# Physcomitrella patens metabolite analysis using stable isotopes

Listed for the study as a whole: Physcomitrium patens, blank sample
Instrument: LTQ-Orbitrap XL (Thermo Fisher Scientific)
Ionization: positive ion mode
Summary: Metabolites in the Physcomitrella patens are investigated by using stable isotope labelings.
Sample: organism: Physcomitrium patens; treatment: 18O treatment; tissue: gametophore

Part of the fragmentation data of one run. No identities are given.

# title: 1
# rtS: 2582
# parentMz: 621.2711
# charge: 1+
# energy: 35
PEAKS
487.2894:3
529.2572:2
533.3514:6
534.3549:2
561.3303:100
562.3102:37
589.2847:9
590.3026:3
593.3450:26
594.3181:10

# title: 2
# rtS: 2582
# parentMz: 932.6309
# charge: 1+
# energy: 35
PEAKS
335.1463:7
347.2203:3
511.3580:4
529.1340:6
531.4364:3
533.4825:5
557.9271:9
565.3168:5
573.4091:8
585.5007:5
591.1547:54
601.7050:6
602.9253:5
639.7293:5
640.7671:3
653.4625:74
655.4318:53
681.5472:100
683.3647:27
717.5303:3
734.8151:3
771.4182:16
791.7753:5
859.9048:5
893.4949:6
901.3688:4
912.0035:5
913.6044:10

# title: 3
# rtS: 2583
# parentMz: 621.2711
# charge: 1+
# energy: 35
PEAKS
487.3073:2
529.1818:2
533.3690:5
534.3438:3
561.3316:100
562.3090:57
589.3081:9
590.3020:6
593.2886:26
594.3202:15

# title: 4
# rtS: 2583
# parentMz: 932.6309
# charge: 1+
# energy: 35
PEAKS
335.1658:5
493.3851:7
519.4711:10
573.4352:5
574.6138:5
577.1432:5
590.7493:5
591.7587:10
611.6439:3
623.3138:3
633.0099:3
639.4988:4
653.2831:48
654.2741:8
655.3414:96
656.3980:6
681.4051:100
682.5373:6
683.1526:21
684.3149:9
689.4646:7
755.8034:4
771.3587:13
774.4294:4
869.2567:4
886.9927:3
914.4632:9
915.5688:3

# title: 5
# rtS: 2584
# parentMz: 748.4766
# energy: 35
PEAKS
277.2319:2
313.2957:4
351.3360:4
589.3787:61
607.3054:84
730.2481:100

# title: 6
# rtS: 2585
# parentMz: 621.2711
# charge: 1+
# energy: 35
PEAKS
487.2739:2
533.2740:7
534.3387:3
561.2615:100
562.3069:37
589.2498:9
590.2685:4
593.2775:28
594.3079:10

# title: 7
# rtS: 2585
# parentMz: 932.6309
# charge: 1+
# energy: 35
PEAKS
301.2654:7
335.3282:15
373.3202:11
405.2777:14
421.1437:8
477.2881:11
489.8203:19
490.9185:6
519.3804:11
567.1653:6
573.4357:34
591.5054:32
602.3061:7
653.1770:55
655.3685:69
659.4256:10
667.4458:7
681.5052:100
683.5464:55
735.3006:7
762.6240:17
771.5754:21
773.9977:5
791.8773:6
844.7482:5
913.0739:25
914.7428:10
923.4422:14

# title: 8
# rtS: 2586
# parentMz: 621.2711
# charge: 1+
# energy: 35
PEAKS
487.3122:2
529.3011:2
533.3018:5
534.3318:3
561.3400:100
562.3038:50
589.2936:10
590.3149:6
593.3316:26
594.3265:15

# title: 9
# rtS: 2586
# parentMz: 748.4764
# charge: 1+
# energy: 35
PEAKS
313.2678:3
351.3061:5
589.4301:56
607.2899:75
730.2443:100

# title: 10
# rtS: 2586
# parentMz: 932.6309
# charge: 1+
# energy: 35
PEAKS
313.3543:9
337.2434:5
347.0032:5
405.2495:10
461.3713:8
573.4434:11
586.9644:9
591.2853:16
591.9526:4
630.1588:7
653.5333:96
655.2919:80
656.4346:12
681.4374:100
682.2556:20
683.4106:41
684.4800:4
705.3445:5
753.7806:4
757.0999:4
771.3742:29
813.4785:4
819.6821:5
872.5683:4
895.3236:5
897.6016:8
914.6976:21
915.4647:14

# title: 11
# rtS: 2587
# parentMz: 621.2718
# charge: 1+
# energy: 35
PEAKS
533.3351:7
534.3010:3
561.3389:100
562.3102:35
589.2226:9
590.4072:3
593.3222:26
594.3568:10

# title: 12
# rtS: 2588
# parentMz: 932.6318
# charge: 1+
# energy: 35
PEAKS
313.0696:16
483.4633:9
493.1435:11
538.1258:12
573.5345:19
588.8283:16
590.8539:61
591.5187:15
621.3151:9
643.2274:18
644.6132:8
653.4261:80
655.4139:69
681.3802:100
683.5903:16
735.3566:25
761.7021:20
784.4457:9
791.6693:20
844.7807:15
871.5097:18
873.4815:15
874.6649:23
877.6086:11
896.3025:24
914.5643:24
919.9539:16
923.0518:36

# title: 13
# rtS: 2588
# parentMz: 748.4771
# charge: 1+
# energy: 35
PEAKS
351.2234:5
589.3349:57
607.3583:74
712.3510:3
730.1830:100

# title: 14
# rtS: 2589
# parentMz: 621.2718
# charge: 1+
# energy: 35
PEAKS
487.3228:2
533.3215:6
534.3286:3
561.2772:100
562.2836:64
563.2826:2
589.3246:10
590.2890:6
593.3082:26
594.3337:18

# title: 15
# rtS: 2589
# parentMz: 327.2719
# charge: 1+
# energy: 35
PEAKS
129.1225:4
143.1228:3
155.0841:2
213.1576:7
227.1133:6
249.1750:10
281.0587:2
291.1911:3
309.1740:100

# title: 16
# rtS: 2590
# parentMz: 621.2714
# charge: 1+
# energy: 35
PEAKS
487.2748:3
533.2681:7
534.2880:3
561.3594:100
562.3168:38
589.2745:9
590.3400:3
593.3397:26
594.3276:9

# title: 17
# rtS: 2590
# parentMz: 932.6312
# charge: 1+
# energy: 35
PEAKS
335.2484:19
484.6851:4
491.3700:25
499.2983:6
521.4233:6
573.3356:47
580.1536:4
585.2615:5
591.2061:70
607.3218:5
611.4997:9
653.4359:50
655.4699:48
677.3069:7
680.4227:5
681.4367:100
682.9723:5
683.8123:7
742.4068:7
745.4865:10
784.1419:4
795.7917:9
813.8054:5
831.4977:14
868.5979:4
885.6334:11
913.9128:13
914.6838:30

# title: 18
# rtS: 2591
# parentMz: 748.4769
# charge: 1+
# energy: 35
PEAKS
351.2458:4
589.3537:58
607.2874:69
712.3574:2
730.2132:100

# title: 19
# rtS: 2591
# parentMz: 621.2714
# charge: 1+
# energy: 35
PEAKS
529.2280:2
533.2864:5
534.3353:2
561.3298:100
562.3313:50
589.2643:10
590.3526:5
593.3393:27
594.3250:13

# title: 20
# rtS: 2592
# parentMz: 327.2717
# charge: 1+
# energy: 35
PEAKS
97.1228:2
129.1324:4
143.1716:3
169.1048:2
199.1320:2
213.1457:8
227.2182:5
249.2160:10
281.2297:3
291.3511:5
309.2145:100

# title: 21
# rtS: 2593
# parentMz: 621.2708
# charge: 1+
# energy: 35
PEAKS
529.2420:2
533.3248:6
534.3158:2
561.3114:100
562.3276:38
589.3599:8
590.2420:4
593.2599:27
594.3389:11

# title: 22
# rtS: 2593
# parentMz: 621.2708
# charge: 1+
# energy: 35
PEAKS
529.2676:2
533.3155:5
534.3730:3
561.3450:100
562.2859:43
589.2350:10
590.2896:5
593.3266:26
594.3204:12

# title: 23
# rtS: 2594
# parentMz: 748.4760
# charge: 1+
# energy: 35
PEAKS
313.3620:3
351.2632:4
589.4041:50
607.2883:69
712.5093:2
730.2187:100

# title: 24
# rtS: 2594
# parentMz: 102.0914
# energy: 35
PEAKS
61.0851:20
84.0998:12
89.8633:100

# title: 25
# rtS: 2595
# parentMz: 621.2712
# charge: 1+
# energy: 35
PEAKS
487.3102:2
529.2770:2
533.2984:7
534.4366:2
561.3275:100
562.2773:35
589.3027:9
590.2826:4
593.3041:26
594.3271:9

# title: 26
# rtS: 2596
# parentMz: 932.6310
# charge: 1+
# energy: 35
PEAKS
316.3142:5
335.3307:10
347.3235:10
437.2057:5
482.3056:6
487.4223:5
491.2805:9
519.7427:12
573.5327:28
587.3123:14
591.2411:15
653.4477:61
655.1420:25
681.4237:100
683.5103:59
689.0157:9
735.4825:15
739.5844:9
754.3975:5
771.4782:40
823.4182:8
829.9864:9
861.5462:16
864.1074:6
869.4174:17
888.5570:23
913.6241:33
914.5151:18

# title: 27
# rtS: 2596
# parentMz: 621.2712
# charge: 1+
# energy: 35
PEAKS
533.3748:5
534.3848:3
561.2680:100
562.3132:49
589.2545:10
590.3538:4
593.3154:25
594.3527:15

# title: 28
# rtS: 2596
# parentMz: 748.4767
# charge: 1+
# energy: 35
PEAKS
313.3609:2
351.1732:4
589.3870:51
607.3047:66
730.2776:100

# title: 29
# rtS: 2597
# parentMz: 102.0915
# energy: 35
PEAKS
60.1051:99
74.1494:12
81.6295:100
85.1645:2
90.3016:33

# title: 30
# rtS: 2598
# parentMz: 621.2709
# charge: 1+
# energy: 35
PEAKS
487.3237:2
533.3148:7
534.3566:3
561.2976:100
562.3277:36
589.3024:9
590.2890:4
593.3109:26
594.3275:10

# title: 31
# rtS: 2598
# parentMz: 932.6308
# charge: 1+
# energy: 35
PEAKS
362.9666:21
408.3410:11
453.4072:17
491.0698:22
495.9285:10
519.4415:16
573.3011:47
589.1720:14
590.9745:33
591.5754:10
620.3038:12
653.4019:64
655.3068:100
681.4586:19
683.8391:11
692.4037:10
722.2769:8
724.2954:10
728.5647:11
753.6666:20
771.5168:11
810.4824:21
858.8818:16
875.3128:9
884.7135:13
905.4633:10
913.5541:40
914.5259:11

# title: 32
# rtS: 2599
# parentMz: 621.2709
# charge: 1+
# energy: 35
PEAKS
533.3251:5
534.3222:3
561.2896:100
562.3355:51
589.2567:10
590.2383:5
593.2941:28
594.3395:14

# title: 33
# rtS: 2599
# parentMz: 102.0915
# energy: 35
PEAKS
74.0826:100
99.0699:16

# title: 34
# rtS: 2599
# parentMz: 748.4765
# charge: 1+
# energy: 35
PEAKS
277.2561:3
313.3101:6
351.2485:3
589.3145:56
607.3488:72
729.6643:12
730.2711:100

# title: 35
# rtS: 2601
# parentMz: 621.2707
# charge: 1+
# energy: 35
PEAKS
487.3190:3
529.2626:2
533.3221:7
534.4156:2
561.3139:100
562.3242:34
589.2501:8
590.2796:3
593.2963:27
594.3379:11

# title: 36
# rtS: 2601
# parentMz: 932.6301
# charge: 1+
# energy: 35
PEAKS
335.2831:28
340.4218:21
441.4775:16
539.3385:11
541.0765:13
557.5184:20
564.1239:10
573.5977:65
586.2579:17
591.1749:100
612.8055:17
619.1718:20
632.2847:13
653.3759:94
655.4111:78
675.4150:11
681.3074:81
683.4371:56
777.4836:10
788.4974:14
809.3994:9
811.8730:13
837.9366:12
872.7405:27
893.8422:22
902.0591:11
913.6177:16
914.3549:12

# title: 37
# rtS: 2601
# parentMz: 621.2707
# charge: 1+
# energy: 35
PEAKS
529.2811:2
533.3295:5
534.4139:2
561.3538:100
562.3264:43
589.2496:11
590.3332:4
593.3607:27
594.3444:12

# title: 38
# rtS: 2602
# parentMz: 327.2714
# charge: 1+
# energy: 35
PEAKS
129.0733:2
143.0778:2
213.1840:7
227.1729:5
249.0506:8
281.1764:2
291.2839:4
309.1820:100

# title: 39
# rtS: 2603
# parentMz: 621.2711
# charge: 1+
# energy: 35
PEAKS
529.2755:2
533.3514:7
534.3692:2
561.3190:100
562.3062:38
589.2715:11
590.3174:4
593.3640:27
594.3068:12

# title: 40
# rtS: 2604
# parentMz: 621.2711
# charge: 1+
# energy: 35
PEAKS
529.2449:2
533.3294:5
534.3351:2
561.3340:100
562.3099:46
589.2800:10
590.3222:5
593.3615:28
594.3052:13

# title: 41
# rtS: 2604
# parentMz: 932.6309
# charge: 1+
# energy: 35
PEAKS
290.9838:12
313.3646:7
335.0411:20
491.4747:16
493.4766:12
519.4312:17
541.9864:17
563.3488:8
573.6342:27
591.0977:38
637.7452:14
639.7045:9
653.3604:97
655.4964:36
660.1891:9
661.2884:22
681.3948:100
683.1167:57
717.9199:12
769.9201:12
809.8159:8
816.7388:11
841.3503:16
875.5373:10
877.0814:7
886.3609:23
913.1960:31
914.4486:61

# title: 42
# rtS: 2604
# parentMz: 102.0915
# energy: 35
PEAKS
60.1237:98
74.1045:12
81.6492:100
90.3980:34

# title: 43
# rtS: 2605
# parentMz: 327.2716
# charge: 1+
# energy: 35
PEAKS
111.1288:3
129.1110:3
143.0789:4
155.0317:2
157.0691:2
169.1507:3
199.1602:2
213.2619:4
227.1182:7
249.3050:8
281.2270:4
291.2787:5
309.1559:100

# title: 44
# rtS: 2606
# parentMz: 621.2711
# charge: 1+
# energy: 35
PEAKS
487.2774:2
529.3069:2
533.3104:7
534.3746:2
561.3222:100
562.3306:39
589.3465:9
590.2660:4
593.2953:28
594.3329:11

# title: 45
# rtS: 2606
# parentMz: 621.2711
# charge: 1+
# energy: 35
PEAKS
529.2703:2
533.3437:5
534.3427:3
561.3021:100
562.3562:54
589.2377:10
590.2599:6
593.3057:27
594.3288:15

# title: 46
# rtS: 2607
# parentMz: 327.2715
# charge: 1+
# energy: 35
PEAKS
111.1151:2
129.0911:4
155.0579:2
213.2332:5
227.1957:4
291.2830:3
309.1993:100

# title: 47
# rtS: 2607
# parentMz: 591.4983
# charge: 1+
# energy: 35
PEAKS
243.1660:10
261.3004:32
279.1915:3
313.2124:66
317.1856:18
335.3495:66
499.6935:4
517.3984:2
573.4198:100

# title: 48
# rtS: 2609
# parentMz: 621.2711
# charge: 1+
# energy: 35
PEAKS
487.3173:2
529.1369:2
533.3090:6
534.3777:3
561.2831:100
562.3209:36
589.3888:9
590.3237:3
593.2628:26
594.3317:11

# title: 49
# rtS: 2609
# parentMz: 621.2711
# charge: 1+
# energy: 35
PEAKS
529.2119:2
533.2926:5
534.3748:3
561.3029:100
562.3360:58
589.2198:10
590.3314:6
593.2736:26
594.3815:16

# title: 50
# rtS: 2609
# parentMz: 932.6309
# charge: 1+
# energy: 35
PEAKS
335.3303:49
423.1497:14
457.4017:16
467.7519:30
493.3525:22
509.1502:18
569.6119:16
572.7426:18
573.4697:39
591.2090:74
603.6865:16
627.4376:13
653.3876:60
655.4506:17
681.3754:100
683.3393:15
716.9188:17
720.2325:15
734.4758:25
746.1811:17
771.7501:23
804.4409:15
861.5121:18
883.4267:18
888.1203:17
896.4961:25
911.5705:28
914.4470:30

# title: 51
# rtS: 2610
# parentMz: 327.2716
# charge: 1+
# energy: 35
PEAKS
111.1393:2
129.0871:3
143.1186:4
155.1314:3
199.1883:2
213.1610:7
227.1259:6
248.7294:2
281.1230:3
309.1583:100
